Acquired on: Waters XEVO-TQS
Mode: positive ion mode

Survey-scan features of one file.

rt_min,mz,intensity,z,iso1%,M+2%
3.22,490.629,6.4e6,-,-,-
3.48,687.075,6.4e6,-,-,-
3.64,495.942,6.3e6,-,-,-
3.69,528.268,5.8e6,-,-,-
3.74,460.031,6.3e6,-,-,-
3.90,584.981,6.1e6,-,-,-
4.17,564.306,6.2e6,-,-,-
4.22,665.632,6.2e6,-,-,-
4.22,666.912,5.7e6,-,-,-
4.43,496.454,6.4e6,-,-,-
4.43,754.666,6.4e6,-,-,-
4.54,608.152,6.4e6,-,-,-
4.54,623.323,5.8e6,-,-,-
4.64,623.131,6.3e6,-,-,-
4.64,577.620,6.3e6,-,-,-
4.69,607.960,6.2e6,-,-,-
4.75,798.959,6.3e6,-,-,-
4.75,583.829,6.1e6,-,-,-
4.85,459.967,6.4e6,-,-,-
4.85,460.031,6.2e6,-,-,-
4.85,666.976,5.8e6,-,-,-
4.90,623.387,5.9e6,-,-,-
5.01,528.460,5.8e6,-,-,-
5.12,460.287,5.7e6,-,-,-
5.27,563.986,6.4e6,-,-,-
5.33,711.398,6.3e6,-,-,-
5.33,534.925,6.0e6,-,-,-
5.43,305.692,6.2e6,-,-,-
5.43,520.331,5.9e6,-,-,-
5.54,579.284,5.4e6,-,-,-
5.59,606.616,5.5e6,-,-,-
5.64,754.795,6.4e6,-,-,-
5.75,651.998,6.1e6,-,-,-
5.80,496.390,6.3e6,-,-,-
5.80,496.198,6.2e6,-,-,-
5.80,535.245,6.0e6,-,-,-
6.01,496.070,6.4e6,-,-,-
6.01,520.010,6.2e6,-,-,-
6.06,446.589,5.7e6,-,-,-
6.12,518.026,5.7e6,-,-,-
